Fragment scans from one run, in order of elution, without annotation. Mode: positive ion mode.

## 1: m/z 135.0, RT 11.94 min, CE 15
79.0 100
130.2 45
97.6 37
73.0 32
120.0 31
129.7 29

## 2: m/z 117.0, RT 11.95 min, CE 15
51.1 100
57.9 63
97.8 32
87.5 28
62.7 26
68.9 26
66.6 24
61.0 19
76.0 19
103.1 19
60.7 19
65.2 18
67.0 18
79.0 15
93.1 15
77.5 14
81.1 14
86.6 14

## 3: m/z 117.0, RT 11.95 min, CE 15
51.9 100
69.0 97

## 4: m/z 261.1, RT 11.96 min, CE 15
106.8 100
107.3 89
203.1 86
94.2 84
155.4 83
173.8 76
187.7 73
138.9 71
162.2 67
79.0 64
75.2 60
175.4 59
71.7 58
226.8 54
211.0 53
173.5 52
69.7 51
75.8 49

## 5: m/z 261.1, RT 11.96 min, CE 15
244.1 100
143.1 84
52.8 78
77.7 64
78.1 43
138.9 41
228.4 41
122.3 36
73.6 33
150.1 32
165.0 31
112.8 30
140.0 30
202.5 28
256.5 28
206.1 26
136.0 21
189.0 21

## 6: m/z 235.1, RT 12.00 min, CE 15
138.9 100
72.3 45
117.0 33
162.7 28
55.0 27
165.0 25
143.9 24
141.0 20
166.4 18
159.0 16
165.4 16
162.7 16
140.1 16
148.9 14
153.4 14
182.3 14
167.0 14
159.2 13

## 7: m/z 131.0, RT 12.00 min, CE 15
54.5 100
52.2 73
63.0 60
113.0 43

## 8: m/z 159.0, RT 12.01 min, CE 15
79.0 100
117.2 65
129.0 46
121.0 44
89.0 42
99.0 42
117.0 33
79.2 31
127.0 25
144.0 25
131.0 22
75.1 19
97.0 19
125.0 19
99.0 18

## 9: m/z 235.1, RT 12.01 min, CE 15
157.0 100
138.9 96
159.0 81
201.0 61
235.1 59
166.9 53
209.0 33
139.9 29
141.1 29
140.9 28
97.1 27
118.0 20
116.0 20
138.9 20
171.8 20
209.0 20
73.5 20
145.1 19

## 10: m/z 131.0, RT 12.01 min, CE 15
75.6 100

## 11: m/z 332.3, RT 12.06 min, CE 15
332.3 100
138.9 64
91.1 39
240.3 38
219.0 35
261.1 29
191.0 26
165.0 19
163.0 18
123.0 17
157.0 17
203.0 14
237.0 14
253.1 13
159.0 12
104.9 12
222.1 11
201.0 9

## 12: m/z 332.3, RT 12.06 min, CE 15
332.3 100
138.9 97
240.3 45
261.1 30
219.0 25
163.0 22
177.0 20
332.3 19
91.1 18
219.0 17
195.0 17
259.0 13
191.0 12
240.3 12
141.0 11
189.7 11
203.0 11
209.0 11

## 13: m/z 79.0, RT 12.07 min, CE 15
55.5 100
69.1 73
63.4 63
73.4 54
59.8 44
56.1 38
78.9 38
67.3 36
72.8 36
64.8 35
72.9 33
65.5 30
51.7 29
55.2 24
59.3 22

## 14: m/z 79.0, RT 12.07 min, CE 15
67.5 100

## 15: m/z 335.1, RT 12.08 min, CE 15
138.9 100
123.0 66
157.0 54
219.0 53
261.1 48
159.0 45
165.0 35
194.4 32
251.0 24
163.0 23
117.0 22
62.2 21
258.1 21
127.0 20
53.6 19
283.6 19
177.0 19
79.0 18

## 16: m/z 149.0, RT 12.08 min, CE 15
110.6 100
141.2 84
142.0 82
126.8 80
111.0 71
77.0 53
105.2 37
119.1 35
140.6 33
119.4 31

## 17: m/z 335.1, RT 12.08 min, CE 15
138.9 100
261.1 37
147.0 23
157.0 23
123.0 22
163.0 21
219.0 18
159.0 18
79.1 18
195.0 15
103.0 15
152.1 15
79.0 14
203.0 14
221.0 12
173.0 11
201.0 11
117.0 10

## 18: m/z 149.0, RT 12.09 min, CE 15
135.0 100
130.8 77
104.0 69
123.1 33
121.2 33

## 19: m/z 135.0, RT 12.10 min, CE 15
92.2 100
114.8 98
82.0 89
119.7 85
109.5 75
104.7 63
105.0 63
52.2 56
75.2 53
71.3 48
92.1 48
135.0 48
85.7 46
132.1 46
108.2 42
91.0 38
117.6 38
109.5 37

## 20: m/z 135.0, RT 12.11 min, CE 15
122.1 100
54.0 94

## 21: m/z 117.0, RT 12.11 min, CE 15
51.4 100
93.8 54
81.1 45
74.3 40
52.3 37
106.5 33
96.1 29
108.7 28
109.2 27
84.8 25
101.5 25
69.1 24
97.5 22
58.4 21
61.0 21
73.1 19
117.0 18
85.0 17

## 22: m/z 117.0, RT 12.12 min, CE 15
104.0 100
88.2 69
81.1 42

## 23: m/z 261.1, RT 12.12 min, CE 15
124.1 100
92.4 86
176.4 71
65.8 69
123.0 67
120.8 54
143.6 50
124.2 44
170.8 43
138.9 36
87.1 36
60.1 35
144.6 34
193.0 34
247.7 34
148.5 33
83.6 32
60.9 31

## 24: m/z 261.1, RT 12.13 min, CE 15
157.0 100
225.6 98
237.4 82
123.0 80
158.1 80
154.8 75
103.0 71
209.9 71
129.9 62
221.2 61
138.9 57
205.7 46
74.6 43
107.2 39
120.9 39
234.7 38
126.1 36
147.9 32

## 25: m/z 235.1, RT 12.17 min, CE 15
138.9 100
201.2 53
233.1 49
171.7 47
165.0 42
73.5 36
137.0 34
159.0 33
92.2 32
84.1 31
178.1 31
216.2 30
195.0 29
135.1 24
161.0 24
157.0 21
91.5 20
158.0 19

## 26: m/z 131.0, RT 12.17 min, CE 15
114.1 100
108.9 74
77.0 55
81.6 48

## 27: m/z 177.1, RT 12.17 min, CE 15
135.0 100
159.0 93
79.0 69
117.0 56
65.0 53
103.0 41
69.0 38
113.0 28
113.5 24
85.0 22
115.0 19
141.0 19
63.9 18
131.0 16
87.0 16
114.0 16
127.0 15
113.0 15

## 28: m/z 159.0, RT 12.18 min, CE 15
131.0 100
103.0 93
129.0 80
159.0 52
79.0 46
87.0 41
101.0 37
111.0 35
86.0 31
63.0 28

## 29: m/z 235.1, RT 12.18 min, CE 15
138.9 100
131.0 13
157.0 12
178.4 10
153.0 9
100.1 8
64.7 8
140.9 8
166.1 7
194.2 7
83.1 6
55.1 6
140.0 6
164.1 5
195.0 5
207.0 5
166.0 4
213.1 4

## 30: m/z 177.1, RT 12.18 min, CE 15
159.0 100
79.0 68
103.0 55
106.0 46
131.0 45
135.0 44
87.0 42
117.0 39
105.0 38
133.0 33
87.0 31
159.0 26
99.0 23
117.0 21
113.0 21
85.0 20
161.0 19
115.0 18

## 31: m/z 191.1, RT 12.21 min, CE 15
90.6 100
159.0 99
76.0 87
63.0 77
55.9 73
88.9 69
116.3 64
135.0 62
93.0 60
113.2 59
79.0 56
82.9 55
128.6 51
65.6 49
101.0 48
166.6 48
59.1 47
152.8 44

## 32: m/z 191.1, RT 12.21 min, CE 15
79.0 100
173.2 91
141.2 85
115.0 68
117.1 68
87.0 57
63.0 46
131.0 46
162.1 43
75.0 41
177.7 40
136.0 38
159.0 35
111.0 32
136.0 32
69.0 30
113.0 29
64.0 23

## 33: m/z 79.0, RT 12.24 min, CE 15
54.5 100
66.5 63
67.7 63
74.2 61
78.6 54
71.5 49
51.5 48
58.1 37
74.6 35
67.7 34
63.5 33
61.4 25

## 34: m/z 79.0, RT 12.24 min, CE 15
60.1 100

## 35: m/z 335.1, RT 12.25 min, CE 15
139.0 100
165.0 57
261.1 54
219.0 48
289.4 39
157.0 39
123.0 36
201.0 32
110.0 31
192.0 31
175.0 30
220.9 27
138.9 24
191.0 22
140.9 22
140.9 21
220.0 20
153.3 20

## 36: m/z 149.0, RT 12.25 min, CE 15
102.1 100
77.0 63
144.2 51
119.0 47
73.8 29

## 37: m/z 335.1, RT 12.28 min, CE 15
138.9 100
165.0 76
157.0 73
163.0 61
261.1 57
201.0 47
123.0 41
321.1 28
181.0 27
183.0 26
123.0 26
166.9 23
142.0 21
219.0 20
219.0 19
191.0 18
262.1 17
119.1 16

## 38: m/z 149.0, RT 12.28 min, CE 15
80.0 100
77.0 44

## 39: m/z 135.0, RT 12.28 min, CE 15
58.1 100
122.1 93
111.2 90
116.3 83
97.7 81
93.0 73
79.0 56
101.2 51
123.9 41
90.9 38
63.8 37
59.1 34
95.0 34

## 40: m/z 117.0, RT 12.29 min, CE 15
94.4 100
76.8 74
90.6 49
117.0 46

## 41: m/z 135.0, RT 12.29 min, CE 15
107.3 100
79.7 35
74.1 29

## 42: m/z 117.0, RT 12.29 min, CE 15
101.5 100
63.0 87

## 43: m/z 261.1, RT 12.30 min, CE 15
218.5 100
92.7 86
138.3 82
222.5 68
214.2 67
77.1 55
169.3 55
112.9 50
80.1 49
127.9 47
76.1 45
137.1 44
140.9 42
210.8 42
163.8 40
155.5 39
202.1 38
84.4 36

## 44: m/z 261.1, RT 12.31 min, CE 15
135.0 100
258.8 60
85.4 50
171.0 48
178.1 38
109.0 31
205.2 29
162.8 27
104.9 25
103.6 23
91.0 22
54.3 20
122.9 19
142.0 18
157.0 18

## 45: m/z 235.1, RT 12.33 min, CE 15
139.0 100
138.9 44
235.0 21
122.0 17
177.1 16
63.4 14
120.9 14
227.8 13
195.0 13
118.0 12
230.1 12
195.0 12
79.0 11
135.0 10
101.1 9
124.7 9
175.0 9
161.0 8

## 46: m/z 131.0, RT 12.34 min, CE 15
126.9 100
129.2 92
116.0 88

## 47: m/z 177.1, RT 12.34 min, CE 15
117.0 100
159.0 85
79.0 71
89.0 52
87.0 41
65.0 38
113.0 32
105.0 29
131.0 29
103.0 26
63.0 26
135.0 24
88.0 24
131.0 23
99.0 22
101.0 19
81.1 19
115.0 19

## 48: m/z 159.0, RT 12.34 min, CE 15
131.0 100
141.0 88
87.0 49
101.0 45
114.5 35
118.0 31
131.0 26
135.0 26
87.0 20
131.0 16

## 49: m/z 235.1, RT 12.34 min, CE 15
138.9 100
103.0 60
195.0 57
157.0 41
179.0 25
113.0 24
191.0 24
235.1 24
151.1 21
147.0 18
113.1 15
181.4 15
179.8 14
158.0 14
156.8 13

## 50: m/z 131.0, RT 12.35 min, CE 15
131.0 100

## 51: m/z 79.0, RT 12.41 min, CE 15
65.5 100
72.9 64
55.4 55
58.9 44
56.0 35
53.0 34
60.9 32
75.6 24
73.2 23
69.3 22
66.4 22

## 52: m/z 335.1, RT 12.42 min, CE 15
138.9 100
159.0 30
186.1 29
123.0 28
334.9 27
219.0 26
211.6 26
191.0 25
300.9 24
157.0 20
141.0 20
201.0 19
330.8 19
261.1 17
165.0 17
144.4 17
321.1 17
328.9 16

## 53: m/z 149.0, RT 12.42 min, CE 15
79.0 100
56.2 95
122.0 84
133.9 75
138.5 75
128.1 70
146.2 70

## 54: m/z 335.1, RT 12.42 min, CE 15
138.9 100
123.0 46
157.0 35
159.0 35
219.0 25
203.0 19
165.0 16
261.1 15
220.0 15
177.0 14
69.1 14
146.9 12
173.0 11
79.0 11
131.0 11
189.0 11
140.9 10
181.0 10

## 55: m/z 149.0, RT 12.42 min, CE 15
117.0 100
74.4 64
136.5 61
119.0 58
126.0 49

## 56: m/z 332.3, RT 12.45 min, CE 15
138.9 100
240.3 84
219.0 65
261.1 58
332.3 55
332.3 44
165.0 36
123.0 29
136.3 28
241.3 28
191.0 28
201.0 27
91.1 20
177.0 19
91.7 17
84.0 16
309.6 16
168.3 16

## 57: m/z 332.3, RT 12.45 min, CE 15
332.3 100
138.9 74
240.3 51
219.0 46
163.0 26
123.0 23
261.1 22
91.1 21
157.0 20
159.0 14
191.0 14
165.0 12
141.0 12
166.9 12
220.0 11
203.0 10
139.9 9
221.0 8

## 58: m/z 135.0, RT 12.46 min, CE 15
116.1 100
107.1 88
101.2 73
60.6 72
93.7 72
75.9 62
79.1 59
83.1 55
74.6 52
83.0 47
86.1 45
59.6 44
126.8 44
100.0 40
107.0 40
61.8 38
79.1 33
62.8 31

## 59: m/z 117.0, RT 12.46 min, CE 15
89.8 100

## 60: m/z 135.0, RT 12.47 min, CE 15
84.1 100

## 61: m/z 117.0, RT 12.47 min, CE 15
117.0 100

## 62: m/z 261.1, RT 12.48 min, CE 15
130.2 100
66.5 95
192.3 94
77.0 85
233.3 84
53.2 75
253.0 67
193.8 60
176.3 59
71.0 57
164.8 57
196.4 54
247.2 54
105.0 53
224.2 52
172.5 51
109.4 48
176.3 48

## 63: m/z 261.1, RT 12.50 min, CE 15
178.1 100
135.1 80
132.5 77
175.0 57
104.9 56
157.0 54
220.0 51
177.0 46
190.0 46
202.0 43
129.8 40
140.9 40
254.2 40

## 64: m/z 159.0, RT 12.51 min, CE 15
101.1 100
97.0 86
110.8 62
121.0 58
117.0 56
78.4 52
115.0 45
111.0 42
159.1 41
61.2 40
93.9 39
129.9 38
79.1 36
113.9 34
55.4 33
112.9 33
79.0 31
93.6 28

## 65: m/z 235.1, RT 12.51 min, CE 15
139.0 100
134.5 53
156.2 47
178.8 39
123.0 35
200.2 34
230.1 32
177.0 31
95.8 28
231.6 28
165.1 27
165.0 27
212.8 24
134.7 20
138.9 17
163.0 17
63.0 16
201.1 16

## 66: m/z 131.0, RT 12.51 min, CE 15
114.0 100
114.4 39

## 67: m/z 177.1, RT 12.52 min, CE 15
117.0 100
159.0 99
79.0 86
160.0 55
115.0 38
79.1 29
63.0 26
83.5 24
168.5 24
115.3 24
113.0 23
63.0 23
103.0 21
116.0 21
133.2 19
135.0 19
133.0 16
93.3 14

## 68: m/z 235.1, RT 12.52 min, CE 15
138.9 100
211.1 57
120.9 46
123.1 42
167.5 39
209.0 37
142.0 35
126.6 33
157.0 31
123.0 29
139.0 28
131.0 27
140.9 27
160.0 24
177.0 24
139.9 23
157.0 23
202.1 19

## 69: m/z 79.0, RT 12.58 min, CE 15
74.6 100
73.2 74
56.6 73
54.0 62
54.4 51
59.0 48
70.6 42
66.6 40
55.2 38
63.4 34
67.6 34
67.9 29
57.9 27
75.0 23
56.2 20

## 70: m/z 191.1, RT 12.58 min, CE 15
131.0 100
117.0 98
103.0 65
63.0 62
133.0 49
141.3 47
88.1 45
95.0 43
129.0 35
175.9 31
158.0 30
159.0 30
115.0 29
65.5 26
121.2 24
123.1 24
79.0 20
108.6 18

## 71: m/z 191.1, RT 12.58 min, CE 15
103.0 100
159.0 68
81.0 57
151.1 51
85.0 50
64.0 50
103.0 37
111.0 36
89.0 32
159.0 31
87.0 29
94.0 29
149.0 29
63.0 28
79.0 28
113.0 26
117.0 26
114.0 25

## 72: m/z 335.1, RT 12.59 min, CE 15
138.9 100
261.1 47
203.0 34
123.0 30
157.0 27
219.0 26
219.0 25
141.0 22
335.1 22
177.0 21
79.1 21
163.0 20
156.4 20
192.0 20
262.1 19
191.0 19
239.5 18
139.9 18

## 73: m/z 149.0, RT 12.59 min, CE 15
106.1 100
91.6 68
114.4 62

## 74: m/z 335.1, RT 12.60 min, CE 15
138.9 100
138.9 48
219.0 44
165.0 35
123.0 25
221.0 25
202.9 23
203.0 22
201.0 22
261.1 21
261.0 21
179.0 20
159.0 19
191.0 17
191.0 16
177.0 16
140.9 15
200.9 15

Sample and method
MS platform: Waters SYNAPT G2-S
